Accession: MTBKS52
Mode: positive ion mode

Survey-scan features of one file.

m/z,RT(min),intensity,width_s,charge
182.977,11.29,3.4e1,4,-
117.963,11.29,1.4e1,4,-
636.217,11.29,5.1e0,7,-
128.956,11.30,3.8e1,20,-
140.961,11.30,1.3e1,7,-
172.003,11.30,9.1e0,5,-
412.192,11.30,5.1e0,5,-
130.008,11.30,5.1e0,6,-
114.014,11.30,5.1e0,4,-
469.239,11.31,2.3e1,6,-
111.980,11.31,1.8e1,8,-
223.990,11.31,1.5e1,7,-
137.967,11.31,1.0e1,4,-
124.958,11.31,8.1e0,6,-
577.221,11.31,7.0e0,4,-
126.957,11.31,5.1e0,4,-
335.261,11.31,3.5e1,4,-
579.293,11.31,2.3e1,6,-
145.934,11.31,1.0e1,5,-
507.275,11.31,1.0e1,11,-
149.941,11.31,3.0e0,5,-
366.379,11.32,1.4e1,3,-
139.469,11.32,4.1e0,4,-
165.990,11.33,1.5e1,5,-
336.258,11.33,1.0e1,4,-
113.014,11.34,1.6e1,8,-
102.095,11.34,6.1e0,5,-
101.506,11.35,9.1e0,6,-
497.300,11.35,8.1e0,3,-
169.982,11.37,1.4e1,14,-
337.280,11.37,1.1e1,3,-
505.252,11.37,1.0e1,2,-
131.969,11.38,6.1e0,3,-
632.192,11.39,1.0e1,6,-
102.509,11.39,6.1e0,8,-
128.953,11.40,3.0e1,3,-
452.239,11.41,1.6e1,5,-
101.512,11.41,6.1e0,5,-
115.967,11.42,2.8e1,17,-
112.520,11.42,2.0e1,4,-
558.172,11.42,1.1e1,5,-
635.194,11.42,1.2e1,5,-
182.976,11.43,3.4e1,2,-
102.130,11.43,7.5e0,8,-
333.260,11.44,1.5e1,4,-
282.918,11.45,1.3e1,5,-
101.012,11.47,9.7e0,5,-
127.961,11.48,5.1e0,4,-
241.889,11.49,3.7e1,10,-
140.994,11.49,2.5e1,6,-
144.990,11.49,1.2e1,3,-
479.297,11.50,2.4e1,6,-
112.521,11.50,2.1e1,4,-
497.316,11.50,1.0e1,5,-
335.263,11.51,2.9e1,6,-
354.270,11.51,1.0e1,6,-
523.291,11.51,8.1e0,4,-
337.281,11.52,2.2e1,5,-
143.962,11.54,3.5e1,5,-
561.186,11.54,7.1e0,6,-
313.915,11.54,7.1e0,4,-
125.981,11.54,4.1e0,3,-
487.250,11.55,3.5e1,7,-
165.999,11.55,1.1e1,7,-
140.957,11.55,9.5e0,3,-
114.968,11.57,5.1e0,5,-
130.969,11.59,3.7e1,13,-
303.892,11.59,9.1e0,4,-
130.012,11.59,5.1e0,3,-
288.897,11.59,3.0e0,4,-
182.978,11.59,3.2e1,4,-
100.014,11.60,1.6e1,12,-
196.000,11.60,5.1e0,9,-
156.988,11.61,1.7e1,5,-
165.984,11.61,1.3e1,3,-
147.966,11.61,6.1e0,7,-
128.951,11.62,2.9e1,7,-
114.020,11.62,4.1e0,4,-
112.518,11.63,2.3e1,15,-
501.313,11.63,3.0e0,4,-
167.978,11.64,4.1e0,4,-
166.990,11.64,3.0e0,6,-
259.896,11.64,3.0e0,4,-
109.972,11.64,4.1e0,4,-
353.275,11.65,3.0e1,5,-
113.017,11.66,2.4e1,7,-
125.975,11.66,9.9e0,5,-
110.522,11.66,8.1e0,4,-
532.331,11.66,4.1e0,5,-
101.071,11.67,1.3e1,7,-
114.971,11.67,1.1e1,3,-
102.132,11.67,6.1e0,4,-
172.002,11.67,6.1e0,5,-
279.233,11.69,2.8e1,6,-
366.383,11.69,6.3e0,6,-
143.963,11.69,3.8e1,4,-
111.980,11.69,1.6e1,4,-
130.011,11.69,7.1e0,3,-
454.298,11.69,6.3e0,3,-
490.258,11.69,6.1e0,4,-
101.506,11.70,1.0e1,11,-
275.893,11.70,5.1e0,2,-
579.299,11.71,1.4e1,6,-
125.968,11.71,8.1e0,3,-
124.961,11.71,5.1e0,5,-
223.994,11.72,2.0e1,9,-
138.977,11.72,1.0e1,5,-
114.976,11.72,6.1e0,4,-
159.964,11.73,1.2e1,6,-
204.978,11.73,6.1e0,4,-
102.121,11.73,4.2e0,3,-
108.966,11.74,5.1e0,5,-
102.510,11.74,4.1e0,4,-
109.516,11.74,4.1e0,5,-
112.822,11.74,3.0e0,3,-
128.953,11.75,3.3e1,12,-
537.319,11.75,9.1e0,6,-
425.782,11.75,3.0e0,4,-
117.962,11.75,1.3e1,5,-
270.893,11.76,5.1e0,3,-
115.965,11.77,2.7e1,7,-
147.966,11.77,7.2e0,4,-
154.994,11.78,2.2e1,5,-
165.985,11.78,1.9e1,7,-
126.968,11.78,7.1e0,3,-
337.283,11.79,1.4e1,10,-
142.990,11.80,1.5e1,4,-
138.982,11.80,1.0e1,4,-
489.260,11.80,5.1e0,5,-
151.977,11.82,5.4e0,4,-
102.133,11.82,5.1e0,6,-
112.961,11.83,1.2e1,10,-
178.997,11.83,1.0e1,5,-
286.899,11.83,6.9e0,5,-
459.355,11.83,4.1e0,6,-
284.916,11.84,1.3e1,5,-
101.007,11.84,8.1e0,2,-
130.017,11.84,5.1e0,4,-
129.956,11.84,3.0e0,4,-
159.973,11.85,1.3e1,4,-
151.951,11.85,4.1e0,5,-
126.955,11.85,4.1e0,5,-
143.962,11.86,3.7e1,7,-
115.969,11.86,2.4e1,5,-
481.395,11.86,4.1e0,7,-
182.186,11.86,4.1e0,5,-
130.971,11.86,2.6e1,3,-
522.281,11.86,1.6e1,4,-
102.090,11.86,7.1e0,7,-
158.004,11.87,1.4e1,5,-
113.517,11.87,4.1e0,5,-
109.524,11.87,4.1e0,2,-
124.959,11.88,7.1e0,4,-
108.963,11.88,6.1e0,3,-
122.968,11.88,5.1e0,4,-
116.972,11.88,3.0e0,3,-
140.957,11.89,1.8e1,6,-
140.998,11.90,2.7e1,8,-
484.387,11.91,4.1e1,7,-
528.415,11.91,2.7e1,7,-
114.011,11.91,3.5e0,6,-
116.972,11.91,3.0e0,3,-
484.393,11.91,3.9e1,4,-
130.967,11.91,2.9e1,6,-
112.113,11.91,4.1e0,5,-
110.525,11.92,6.5e0,4,-
454.377,11.93,3.1e1,6,-
159.966,11.93,1.3e1,4,-
468.383,11.93,1.0e1,4,-
111.981,11.94,1.6e1,7,-
114.968,11.94,9.1e0,3,-
101.067,11.94,8.1e0,5,-
410.354,11.95,3.8e1,5,-
113.016,11.95,2.5e1,13,-
117.963,11.95,1.1e1,5,-
171.998,11.95,7.1e0,3,-
100.960,11.95,6.1e0,4,-
127.970,11.96,8.1e0,6,-
108.959,11.96,7.1e0,3,-
111.779,11.96,3.4e0,3,-
107.076,11.96,3.0e0,4,-
147.948,11.96,3.0e0,6,-
140.994,11.97,3.0e1,5,-
241.885,11.97,4.1e1,3,-
313.238,11.97,1.8e1,4,-
101.007,11.97,1.0e1,6,-
415.309,11.98,2.2e1,4,-
441.369,11.98,1.5e1,5,-
367.324,11.98,1.4e1,5,-
137.973,11.98,1.2e1,8,-
111.984,11.98,1.2e1,4,-
254.916,11.98,1.0e1,3,-
109.025,11.98,4.1e0,5,-
380.332,11.99,3.1e1,6,-
402.303,11.99,2.1e1,4,-
459.337,11.99,1.5e1,3,-
163.995,11.99,7.1e0,3,-
109.964,11.99,7.1e0,6,-
349.304,12.00,1.1e1,6,-
145.926,12.00,8.4e0,6,-
